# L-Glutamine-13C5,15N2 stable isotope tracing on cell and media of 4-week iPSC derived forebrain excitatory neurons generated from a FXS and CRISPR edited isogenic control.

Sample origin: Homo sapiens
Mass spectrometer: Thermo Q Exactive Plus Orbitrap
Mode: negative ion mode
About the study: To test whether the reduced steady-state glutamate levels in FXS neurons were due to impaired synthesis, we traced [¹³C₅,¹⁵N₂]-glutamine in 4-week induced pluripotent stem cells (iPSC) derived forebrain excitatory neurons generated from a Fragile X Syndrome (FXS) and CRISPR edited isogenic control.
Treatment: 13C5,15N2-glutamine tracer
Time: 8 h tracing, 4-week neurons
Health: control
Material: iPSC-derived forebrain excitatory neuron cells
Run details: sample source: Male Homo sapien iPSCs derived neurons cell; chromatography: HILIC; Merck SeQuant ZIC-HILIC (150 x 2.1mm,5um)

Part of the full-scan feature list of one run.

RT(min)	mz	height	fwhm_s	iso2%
1.88	228.089	9.7e4	10	-
1.88	158.071	9.5e4	27	-
1.88	140.045	8.9e4	23	-
1.93	101.023	5.4e5	41	-
1.93	136.051	5.0e5	14	-
1.93	96.055	2.1e5	22	-
1.93	156.056	1.1e5	33	-
1.93	176.046	1.1e5	13	-
1.96	297.047	5.4e5	14	-
1.96	149.009	3.7e5	16	-
1.96	240.058	3.0e5	14	6
1.96	314.078	2.5e5	14	-
1.96	224.027	2.2e5	13	-
1.96	315.075	1.8e5	13	-
1.96	447.135	5.1e5	9	-
1.96	298.046	1.1e5	13	-
1.98	166.040	3.4e5	16	-
1.98	371.066	1.2e5	9	16
1.98	252.073	5.2e5	8	10
2.00	268.069	1.2e5	9	-
2.01	225.186	9.6e4	9	-
2.03	236.096	8.2e5	8	5
2.03	374.245	3.4e5	9	2
2.05	91.029	8.1e5	12	-
2.05	116.070	4.5e5	68	-
2.05	269.140	3.7e5	9	-
2.05	265.108	2.7e5	9	-
2.05	197.154	9.3e4	12	-
2.08	185.154	1.7e5	13	-
2.10	211.134	1.9e5	12	-
2.10	158.027	1.2e5	14	-
2.10	387.100	9.0e4	7	-
2.12	171.138	5.3e5	13	-
2.12	253.145	3.7e5	7	-
2.12	209.154	2.2e5	9	-
2.12	236.078	2.0e5	7	-
2.12	428.114	1.9e5	6	-
2.12	188.111	1.4e5	9	-
2.12	731.244	1.3e5	6	-
2.15	74.005	2.8e5	4	-
2.17	699.217	4.9e5	6	14
2.20	171.059	4.6e5	9	-
2.20	136.050	2.5e5	11	-
2.20	221.082	1.2e5	10	-
2.20	417.074	2.3e5	13	12
2.22	117.033	7.4e5	9	-
2.22	101.023	5.5e5	14	-
2.22	355.074	3.2e5	13	-
2.22	158.060	3.1e5	10	-
2.22	193.048	2.9e5	9	-
2.22	433.017	1.4e5	9	-
2.22	174.055	1.1e5	11	-
2.22	544.180	1.1e5	10	-
2.22	155.107	1.1e5	11	-
2.22	689.173	6.1e5	9	13
2.24	143.107	8.2e5	10	-
2.24	277.018	4.6e5	6	4
2.24	114.037	4.3e5	11	-
2.24	91.021	4.2e5	129	-
2.27	351.033	1.5e5	7	-
2.27	396.087	1.2e5	11	-
2.30	307.112	3.4e5	10	-
2.30	507.057	1.6e5	15	13
2.30	395.066	1.1e5	15	-
2.34	242.176	7.9e5	6	-
2.37	415.140	2.6e5	7	4
2.37	307.133	9.1e4	7	-
2.39	172.957	1.6e5	9	-
2.41	129.091	3.6e5	16	-
2.41	185.027	1.4e5	10	-
2.41	207.012	1.1e5	9	-
2.42	447.130	1.1e5	8	-
2.44	213.963	7.5e5	13	-
2.44	255.114	5.8e5	7	-
2.44	215.093	9.3e4	32	-
2.44	463.203	2.1e5	6	-
2.46	454.166	7.3e5	4	-
2.46	182.045	4.1e5	9	-
2.46	174.055	3.7e5	7	-
2.46	190.050	2.6e5	7	-
2.46	231.589	1.4e5	6	-
2.46	248.582	1.3e5	3	-
2.46	289.119	1.3e5	5	-
2.46	188.035	1.1e5	36	-
2.46	196.097	9.4e4	7	-
2.46	138.055	9.2e4	9	-
2.47	464.186	4.3e5	5	6
2.47	593.173	3.9e5	9	-
2.47	246.103	2.2e5	6	-
2.47	498.171	1.3e5	4	-
2.47	386.209	1.1e5	5	-
2.47	262.579	9.3e4	6	-
2.48	116.906	7.2e5	14	-
2.48	118.903	6.8e5	14	-
2.48	286.089	4.0e5	6	-
2.48	162.893	2.7e5	14	-
2.48	120.900	2.5e5	14	-
2.48	412.155	1.9e5	6	-
2.48	268.098	1.1e5	6	-
2.48	180.547	1.1e5	7	-
2.48	158.027	9.8e4	7	-
2.49	549.132	9.5e4	10	51
2.51	352.131	2.0e5	13	-
2.51	576.151	2.0e5	13	8
2.51	594.176	1.3e5	7	-
2.53	146.035	2.9e5	26	-
2.53	160.896	2.8e5	14	-
2.53	202.073	2.6e5	25	-
2.53	188.057	1.7e5	22	-
2.53	174.078	1.5e5	30	-
2.53	243.100	1.1e5	6	-
2.53	185.046	1.1e5	23	-
2.53	115.029	9.2e4	23	-
2.53	137.046	9.0e4	23	-
2.54	228.089	1.3e5	6	-
2.54	239.105	9.2e4	6	-
2.56	101.023	5.6e5	45	-
2.56	164.890	1.1e5	13	-
2.58	134.006	2.8e5	17	-
2.58	196.010	1.4e5	14	-
2.61	398.087	2.7e5	38	-
2.61	122.975	1.6e5	25	-
2.61	415.095	1.0e5	38	-
2.63	180.033	1.7e5	16	-
2.65	192.066	7.7e5	29	-
2.68	198.078	4.4e5	22	-
2.68	172.062	4.2e5	23	-
2.68	96.055	3.0e5	33	-
2.68	133.040	2.8e5	23	-
2.68	119.024	2.8e5	25	-
2.68	201.078	2.5e5	23	-
2.68	225.089	2.2e5	22	-
2.68	161.082	2.0e5	39	-
2.68	117.019	1.7e5	9	-
2.68	156.056	1.7e5	30	-
2.68	200.057	1.7e5	23	-
2.68	178.061	1.5e5	23	-
2.68	237.089	1.4e5	26	-
2.68	176.046	1.3e5	20	-
2.68	188.093	1.2e5	32	-
2.68	149.000	1.2e5	14	-
2.68	255.100	1.1e5	14	-
2.68	242.105	1.1e5	11	-
2.68	177.041	1.1e5	23	-
2.68	203.057	1.0e5	25	-
2.68	223.073	9.6e4	14	-
2.70	136.051	7.9e5	29	-
2.70	186.078	6.2e5	23	-
2.70	175.062	5.2e5	23	-
2.70	162.066	5.0e5	22	-
2.70	146.071	4.2e5	23	-
2.70	144.056	4.0e5	23	-
2.70	114.018	3.4e5	25	-
2.70	173.082	3.4e5	39	-
2.70	173.046	3.3e5	23	-
2.70	187.062	3.0e5	23	-
2.70	184.062	2.4e5	33	-
2.70	134.071	2.4e5	32	-
2.70	158.046	2.4e5	23	-
2.70	216.089	2.2e5	22	-
2.70	119.060	2.1e5	23	-
2.70	200.094	2.1e5	23	-
2.70	76.003	2.0e5	22	-
2.70	164.046	2.0e5	23	-
2.70	135.067	2.0e5	22	-
2.70	174.066	1.8e5	22	-
2.70	191.093	1.8e5	22	-
2.70	212.094	1.7e5	39	-
2.70	89.013	1.6e5	25	-
2.70	162.078	1.5e5	22	-
2.70	169.051	1.4e5	22	-
2.70	159.030	1.3e5	25	-
2.70	142.040	1.3e5	22	-
2.70	176.082	1.3e5	23	-
2.70	158.035	1.2e5	23	-
2.70	143.035	1.1e5	14	-
2.70	95.060	1.0e5	59	-
2.73	133.051	8.1e5	23	-
2.73	122.035	7.4e5	25	-
2.73	159.067	6.8e5	23	-
2.73	90.008	5.4e5	62	-
2.73	147.067	5.3e5	23	-
2.73	189.077	4.3e5	25	-
2.73	93.008	4.2e5	25	-
2.73	108.019	4.2e5	22	-
2.73	177.077	3.6e5	23	-
2.73	108.055	3.3e5	23	-
2.73	149.046	3.0e5	23	-
2.73	135.055	2.7e5	23	-
2.73	210.078	2.5e5	23	-
2.73	116.024	2.4e5	41	-
2.73	138.030	2.4e5	22	-
2.73	190.073	2.3e5	30	-
2.73	123.019	2.3e5	23	-
2.73	214.073	2.1e5	22	-
2.73	94.003	2.0e5	17	-
2.73	117.020	1.9e5	4	-
2.73	120.019	1.8e5	16	-
2.73	164.082	1.8e5	25	-
2.73	196.062	1.6e5	25	-
2.73	140.045	1.5e5	22	-
2.73	160.062	1.5e5	25	-
2.73	191.057	1.5e5	23	-
2.73	155.035	1.4e5	16	-
2.73	76.987	1.3e5	17	-
2.73	147.030	1.3e5	22	-
2.73	199.073	1.2e5	23	-
2.73	94.040	1.2e5	14	-
2.73	151.061	1.1e5	23	-
2.73	230.104	1.1e5	16	-
2.73	115.014	1.1e5	14	-
2.73	193.072	1.1e5	17	-
2.73	73.016	1.1e5	23	-
2.73	187.073	9.7e4	14	-
2.73	104.024	9.4e4	23	-
2.73	79.029	9.4e4	23	-
2.73	162.055	9.3e4	36	-
2.73	149.035	9.2e4	26	-
2.73	100.998	9.2e4	23	-
2.75	371.059	3.3e5	16	2
2.75	213.089	3.0e5	23	-
2.75	150.030	1.9e5	25	-
2.75	203.093	1.6e5	33	-
2.75	211.073	1.4e5	23	-
2.75	205.073	1.2e5	22	-
2.75	172.070	9.2e4	23	-
2.75	176.057	9.1e4	20	-
2.77	172.991	1.8e5	14	-
2.80	117.020	1.2e5	4	-
2.80	122.071	1.1e5	22	-
2.92	158.081	1.4e5	139	-
2.92	98.948	1.3e5	9	-
2.92	172.097	9.0e4	54	-
2.97	232.119	1.1e5	35	-
2.97	159.056	1.0e5	13	-
3.06	172.040	2.2e5	23	-
3.11	375.031	3.9e5	17	-
3.14	121.028	5.4e5	110	-
3.14	176.020	5.0e5	16	-
3.14	867.213	4.2e5	14	22
3.14	729.089	2.8e5	13	-
3.14	144.045	1.8e5	17	-
3.16	353.026	9.2e4	16	-
3.18	135.011	2.5e5	19	-
3.18	76.987	9.8e4	16	-
3.21	128.932	6.0e5	16	-
3.21	82.945	1.3e5	16	-
3.21	130.929	1.1e5	13	-
3.21	84.942	1.0e5	13	-
3.28	136.051	6.1e5	27	-
3.28	76.003	1.3e5	14	-
3.28	104.024	1.0e5	20	-
3.30	165.077	4.0e5	20	-
3.30	593.173	1.9e5	13	-
3.33	241.084	1.1e5	13	-
3.35	99.007	1.1e5	25	-
3.35	194.905	1.1e5	71	-
3.35	305.078	9.6e4	19	-
3.38	139.075	1.8e5	13	-
3.40	140.034	1.0e5	19	-
3.45	147.030	1.0e5	19	-
3.47	167.979	1.0e5	12	-
3.47	157.991	9.1e4	17	-
3.50	117.055	1.2e5	29	-
3.57	213.089	2.4e5	7	-
3.57	158.046	1.8e5	7	-
3.57	117.020	1.3e5	7	-
3.57	160.062	1.2e5	9	-
3.57	155.035	1.1e5	6	-
3.57	203.001	9.4e4	15	-
3.60	114.018	2.4e5	9	-
3.62	87.044	6.8e5	71	-
3.62	144.066	9.5e4	55	-
3.64	248.998	4.6e5	13	6
3.64	133.991	9.6e4	17	-
3.67	122.966	9.0e4	64	-
3.69	162.959	1.9e5	57	-
3.69	228.932	1.2e5	51	-
3.74	100.021	1.3e5	20	-
3.76	265.033	2.2e5	16	-
3.76	164.034	1.1e5	22	-
3.79	103.998	8.9e4	133	-
3.81	76.987	2.4e5	7	-
3.81	117.020	2.0e5	7	-
3.81	176.057	1.2e5	7	-
3.81	97.003	1.2e5	7	-
3.81	232.119	1.1e5	27	-
3.81	172.051	9.5e4	7	-
3.81	106.036	9.5e4	6	-
3.81	109.003	9.4e4	7	-
3.84	138.055	4.2e5	16	-
3.84	242.067	1.3e5	26	-
3.84	136.039	1.0e5	23	-
3.84	266.054	9.6e4	31	-
3.89	136.990	2.6e5	14	-
3.91	76.987	4.7e5	13	-
3.93	106.043	1.1e5	13	-
3.96	80.964	5.5e5	72	-
3.96	140.046	2.3e5	23	-
3.96	179.057	2.1e5	14	-
3.96	84.027	1.9e5	16	-
3.96	149.082	1.3e5	13	-
3.96	125.071	1.3e5	32	-
3.96	84.019	1.1e5	22	-
3.96	179.034	1.1e5	14	-
3.96	124.059	8.9e4	26	-
3.98	93.008	7.8e5	14	-
3.98	108.019	7.5e5	13	-
3.98	116.024	5.6e5	14	-
3.98	116.071	5.0e5	145	-
3.98	190.073	5.0e5	14	-
3.98	76.003	3.8e5	13	-
3.98	117.020	3.6e5	6	-
3.98	174.078	3.5e5	14	-
3.98	166.061	3.4e5	14	-
3.98	162.078	3.3e5	13	-
3.98	98.035	2.3e5	16	-
3.98	205.073	2.3e5	14	-
3.98	115.014	2.1e5	14	-
3.98	104.024	2.1e5	13	-
3.98	148.062	2.1e5	14	-
3.98	218.068	1.9e5	17	-
3.98	100.998	1.8e5	14	-
3.98	176.057	1.8e5	13	-
3.98	201.089	1.7e5	14	-
3.98	213.078	1.4e5	16	-
3.98	79.029	1.3e5	20	-
3.98	109.003	1.3e5	12	-
3.98	126.019	1.2e5	14	-
3.98	149.071	1.2e5	14	-
3.98	126.030	1.2e5	13	-
3.98	141.030	1.2e5	14	-
3.98	123.066	1.1e5	13	-
3.98	119.043	1.1e5	14	-
3.98	178.073	1.1e5	12	-
3.98	155.045	1.0e5	20	-
3.98	160.070	1.0e5	12	-
3.98	96.044	1.0e5	30	-
3.98	139.014	9.6e4	13	-
3.98	85.003	9.6e4	13	-
4.01	198.078	7.9e5	14	-
4.01	173.046	6.3e5	14	-
4.01	119.024	5.0e5	14	-
4.01	183.067	4.3e5	14	-
4.01	158.046	4.2e5	14	-
4.01	89.013	3.5e5	14	-
4.01	135.067	3.5e5	13	-
4.01	191.057	3.4e5	14	-
4.01	155.035	2.9e5	14	-
4.01	169.051	2.5e5	14	-
4.01	230.105	2.4e5	9	-
4.01	255.100	2.4e5	9	-
4.01	158.035	2.4e5	14	-
4.01	176.046	2.3e5	13	-
4.01	243.100	2.2e5	11	-
4.01	143.035	2.2e5	13	-
4.01	162.030	2.1e5	14	-
4.01	199.062	2.1e5	14	-
4.01	188.094	2.1e5	14	-
4.01	185.046	2.0e5	14	-
4.01	115.029	1.8e5	14	-
4.01	227.105	1.8e5	6	-
4.01	172.070	1.7e5	13	-
4.01	147.055	1.7e5	14	-
4.01	117.045	1.6e5	13	-
4.01	203.057	1.6e5	23	-
4.01	172.051	1.6e5	13	-
4.01	257.116	1.5e5	9	-
4.01	197.083	1.4e5	13	-
4.01	217.073	1.4e5	14	-
4.01	230.068	1.3e5	11	-
4.01	269.116	1.3e5	10	-
4.01	93.045	1.3e5	38	-
4.01	219.088	1.3e5	16	-
4.01	141.066	1.3e5	22	-
4.01	174.041	1.3e5	12	-
4.01	278.116	1.2e5	6	-
4.01	146.046	1.1e5	20	-
4.01	214.109	1.0e5	14	-
4.01	264.101	9.7e4	14	-
4.01	188.082	9.5e4	12	-
4.01	170.072	9.1e4	12	-
4.01	249.090	9.0e4	9	-
4.03	114.018	6.3e5	25	-
4.03	202.073	5.6e5	14	-
4.03	164.046	4.4e5	14	-
4.03	138.030	3.8e5	16	-
4.03	178.061	2.7e5	22	-
4.03	142.040	2.6e5	14	-
4.03	159.030	2.6e5	14	-
4.03	211.073	2.3e5	14	-
4.03	154.946	2.0e5	59	-
4.03	158.054	1.7e5	13	-
4.03	118.004	1.5e5	14	-
4.03	170.046	1.4e5	13	-
4.03	215.093	1.3e5	14	-
4.03	108.032	1.2e5	22	-
4.03	167.057	1.2e5	57	-
4.03	152.082	1.1e5	23	-
4.03	187.098	1.1e5	32	-
